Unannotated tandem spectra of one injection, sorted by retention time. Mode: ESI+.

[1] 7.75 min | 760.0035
<x>69.045 502.364 602.873 604.851 620.885 632.884 650.893 664.911 678.924 746.321</x>
<y>6.52 5.75 8.25 8.37 4.51 43.95 31.67 23.90 100.00 4.54</y>

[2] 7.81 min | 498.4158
<x>153.003 155.019 171.014 194.030 221.102 223.118 236.149 239.113 391.306 475.400</x>
<y>16.66 16.97 100.00 4.45 6.46 15.44 6.40 36.89 19.93 33.69</y>

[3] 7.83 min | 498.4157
<x>137.009 153.003 155.019 171.014 194.030 221.102 223.118 239.113 391.306 475.400</x>
<y>3.15 17.14 19.14 100.00 4.67 6.52 14.29 37.65 20.45 33.96</y>

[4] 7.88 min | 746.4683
<x>69.046 81.071 165.055 183.065 241.196 263.239 401.305 443.315 461.327 746.464</x>
<y>6.65 4.94 12.78 13.99 6.40 8.01 100.00 9.14 75.83 12.55</y>

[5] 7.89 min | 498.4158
<x>153.003 155.019 171.014 194.030 221.102 223.118 239.113 391.306 457.389 475.400</x>
<y>16.97 17.83 100.00 4.74 8.95 21.41 52.49 34.74 5.92 79.93</y>

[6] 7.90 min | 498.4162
<x>153.003 155.019 171.014 194.030 221.102 223.118 239.113 391.306 407.301 475.400</x>
<y>17.74 17.75 100.00 4.55 6.94 14.40 34.94 19.87 2.88 30.54</y>

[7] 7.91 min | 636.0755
<x>177.088 184.074 223.130 484.923 498.934 512.950 530.959 544.975 554.994 558.992</x>
<y>9.89 24.98 7.20 5.44 68.85 100.00 12.41 12.93 10.99 12.92</y>

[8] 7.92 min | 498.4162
<x>153.003 155.019 171.014 194.030 221.102 223.118 239.113 391.306 407.301 475.400</x>
<y>18.49 19.10 100.00 5.40 6.50 13.61 34.69 19.90 3.04 30.15</y>

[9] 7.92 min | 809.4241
<x>465.334 509.320 525.356 569.344 585.374 629.365 645.395 689.387 749.409 809.432</x>
<y>5.78 8.76 10.52 23.27 11.42 37.67 5.04 49.66 61.13 100.00</y>

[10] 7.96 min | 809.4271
<x>465.335 509.324 525.358 569.347 585.381 629.365 645.396 689.388 749.411 809.433</x>
<y>6.10 8.62 9.76 20.08 7.80 31.84 4.65 44.09 51.66 100.00</y>

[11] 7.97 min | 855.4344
<x>69.045 601.300 653.312 661.320 667.331 681.346 721.341 781.362 795.415 855.436</x>
<y>13.01 9.05 12.96 19.67 7.31 30.98 40.70 100.00 8.58 44.31</y>

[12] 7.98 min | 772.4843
<x>69.045 121.065 165.054 183.065 184.073 289.253 409.309 427.321 487.342 772.491</x>
<y>3.81 4.32 14.67 13.38 14.70 11.07 3.54 100.00 62.45 10.68</y>

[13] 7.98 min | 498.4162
<x>137.008 153.003 155.019 171.014 194.030 221.102 223.118 239.113 391.306 475.400</x>
<y>2.71 18.66 17.15 100.00 4.92 6.34 14.01 35.72 19.63 32.01</y>

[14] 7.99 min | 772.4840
<x>95.086 121.065 165.055 183.065 184.073 243.086 289.253 427.321 487.343 772.486</x>
<y>2.74 4.34 12.88 15.81 7.13 2.91 8.92 100.00 69.97 10.22</y>

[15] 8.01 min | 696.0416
<x>437.178 438.185 461.251 462.254 521.274 522.276 528.232 562.268 590.929 622.298</x>
<y>7.34 7.34 13.15 29.42 42.85 100.00 8.83 9.09 12.60 7.14</y>

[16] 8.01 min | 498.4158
<x>153.003 155.019 171.014 194.030 221.103 223.118 239.113 391.306 475.400 498.422</x>
<y>18.09 18.88 100.00 5.15 6.09 13.77 36.16 20.59 32.74 4.67</y>

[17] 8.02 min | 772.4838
<x>121.065 135.117 137.060 165.054 183.065 184.074 289.252 427.321 487.342 772.479</x>
<y>3.17 2.99 3.70 12.21 16.15 6.56 10.08 100.00 68.16 11.96</y>

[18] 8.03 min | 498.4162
<x>153.003 155.019 171.014 194.030 221.103 223.118 239.113 391.306 475.400 498.424</x>
<y>17.85 17.50 100.00 4.89 6.30 13.60 34.52 17.86 29.57 3.53</y>

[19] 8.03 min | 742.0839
<x>69.046 126.918 184.073 560.125 590.927 604.940 618.959 636.971</x>
<y>16.09 4.80 6.81 4.94 100.00 13.34 20.45 7.06</y>

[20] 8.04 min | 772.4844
<x>69.045 83.940 95.086 165.055 183.065 184.073 289.253 427.321 487.342 772.492</x>
<y>6.77 3.76 4.61 14.44 14.05 17.61 12.51 100.00 59.47 7.64</y>

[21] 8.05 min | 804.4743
<x>165.055 183.065 184.074 243.087 425.305 441.299 459.309 485.327 487.344 501.320</x>
<y>18.08 12.05 100.00 4.17 41.36 11.35 5.18 35.45 5.11 4.90</y>

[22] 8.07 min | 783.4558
<x>277.104 337.126 397.147 457.168 603.388 663.408 695.319 709.330 723.430 783.450</x>
<y>4.09 16.24 34.20 31.76 9.50 24.08 3.37 8.46 43.41 100.00</y>

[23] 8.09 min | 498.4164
<x>153.004 155.019 171.014 194.030 221.102 223.118 239.113 391.306 475.400 498.423</x>
<y>17.29 17.69 100.00 5.34 6.98 14.42 37.55 20.43 33.86 4.89</y>

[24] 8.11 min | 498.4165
<x>153.003 155.019 171.014 194.030 221.103 223.118 239.113 391.306 475.400 498.421</x>
<y>17.35 18.30 100.00 4.92 7.09 13.18 33.86 18.35 28.32 4.04</y>

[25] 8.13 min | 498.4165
<x>153.003 155.019 171.014 194.030 221.102 223.118 239.113 391.306 475.400 498.421</x>
<y>17.55 18.91 100.00 5.01 6.75 13.92 34.64 19.25 30.96 4.75</y>

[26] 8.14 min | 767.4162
<x>281.100 323.110 383.131 411.126 509.237 565.298 593.330 609.286 693.345 767.421</x>
<y>54.10 45.87 90.19 67.19 24.74 21.57 100.00 22.84 51.46 70.17</y>

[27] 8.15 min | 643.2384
<x>365.135 495.167 496.096 496.169 555.224 583.219 584.221 611.209 615.245 643.238</x>
<y>3.50 5.07 2.05 33.37 26.10 77.49 5.94 4.87 5.40 100.00</y>

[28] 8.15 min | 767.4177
<x>281.100 323.110 383.131 411.126 565.300 573.302 593.329 633.325 693.345 767.422</x>
<y>13.00 18.64 36.40 16.35 9.99 7.58 20.41 26.44 100.00 42.99</y>

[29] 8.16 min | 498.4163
<x>153.003 155.019 171.014 194.030 221.102 223.118 239.113 391.306 475.400 498.422</x>
<y>17.60 18.14 100.00 4.54 6.55 13.73 34.62 19.12 29.79 5.10</y>

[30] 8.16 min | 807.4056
<x>565.263 579.278 619.309 659.304 687.386 710.312 719.325 729.382 747.410 789.403</x>
<y>22.35 74.95 50.00 20.95 16.72 18.57 100.00 18.23 27.25 23.68</y>

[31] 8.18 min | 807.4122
<x>565.263 579.278 619.310 678.323 679.294 687.384 710.312 719.325 747.405 789.403</x>
<y>34.01 71.51 76.78 26.64 24.59 22.24 23.03 100.00 40.43 28.83</y>

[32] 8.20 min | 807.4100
<x>499.230 559.252 619.273 679.293 687.407 747.425</x>
<y>3.86 11.33 28.27 100.00 2.57 6.22</y>

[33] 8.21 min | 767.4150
<x>509.238 533.308 565.300 573.304 593.330 633.324 647.405 665.317 693.345 707.431</x>
<y>11.14 17.25 18.01 19.00 62.79 34.59 11.66 11.38 100.00 25.70</y>

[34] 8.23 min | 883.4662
<x>355.136 625.284 649.355 681.346 709.377 725.351 749.372 809.393 823.444 883.466</x>
<y>11.61 22.11 31.37 21.07 100.00 18.48 21.06 40.60 9.89 61.82</y>

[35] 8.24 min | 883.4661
<x>629.329 649.357 681.345 689.349 709.377 725.357 749.372 809.393 823.447 883.466</x>
<y>9.08 12.50 13.57 17.79 42.65 8.26 41.48 100.00 10.28 56.35</y>

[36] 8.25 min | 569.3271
<x>391.207 423.233 509.306 541.335 569.327</x>
<y>1.52 25.95 53.47 1.76 100.00</y>

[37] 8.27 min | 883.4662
<x>653.312 661.322 689.353 721.347 749.368 763.415 781.362 809.390 823.436 883.456</x>
<y>13.92 12.66 13.04 30.40 13.38 15.45 100.00 57.96 31.49 98.88</y>

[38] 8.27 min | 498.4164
<x>153.003 155.019 171.014 194.030 221.102 223.118 239.113 391.306 475.400 498.421</x>
<y>17.52 18.01 100.00 4.70 6.36 14.77 36.94 19.62 30.05 7.64</y>

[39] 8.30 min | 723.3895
<x>465.210 489.283 521.272 529.277 549.304 565.269 589.298 649.319 663.399 723.398</x>
<y>13.82 27.88 18.96 7.78 100.00 11.24 13.17 28.81 9.93 31.18</y>

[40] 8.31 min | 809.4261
<x>281.100 551.249 575.320 607.309 621.325 635.341 651.313 675.336 735.356 809.434</x>
<y>11.25 18.65 29.83 20.89 8.56 100.00 16.05 14.87 33.11 40.97</y>

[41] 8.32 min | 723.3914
<x>465.211 489.283 521.271 529.278 549.304 585.339 589.299 649.320 663.375 723.394</x>
<y>9.65 15.95 12.26 22.74 50.49 8.82 47.75 100.00 8.86 32.57</y>

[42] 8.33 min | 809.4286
<x>281.099 551.248 575.319 607.309 615.314 635.340 651.311 675.334 735.356 809.430</x>
<y>9.18 19.21 29.22 22.63 10.21 100.00 16.37 17.88 39.65 35.67</y>

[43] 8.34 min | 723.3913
<x>501.248 529.275 549.301 561.266 585.342 589.296 603.379 621.288 649.319 663.415</x>
<y>17.46 11.30 8.17 37.99 7.40 23.97 8.08 100.00 64.40 12.60</y>

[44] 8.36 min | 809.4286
<x>184.074 527.261 587.277 615.310 647.303 675.332 689.420 707.326 735.356 749.434</x>
<y>9.56 10.71 23.28 9.10 39.58 21.19 13.67 100.00 46.58 14.75</y>

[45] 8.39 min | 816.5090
<x>165.055 183.065 315.269 335.257 435.325 453.337 513.358 570.382 696.375 816.515</x>
<y>15.14 13.43 7.20 4.90 5.33 100.00 80.96 4.49 7.70 12.19</y>

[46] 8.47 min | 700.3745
<x>218.959 495.301 513.321 531.334 555.335 599.324 617.336 640.353 659.344 677.358</x>
<y>7.43 9.03 19.56 18.32 30.47 100.00 62.84 6.76 7.64 44.53</y>

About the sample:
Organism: Betula populifolia
Mass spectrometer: Orbitrap Fusion
This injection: material: stem; setting: botanical garden, adult live plants
Data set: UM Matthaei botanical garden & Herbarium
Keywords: Plant peptides
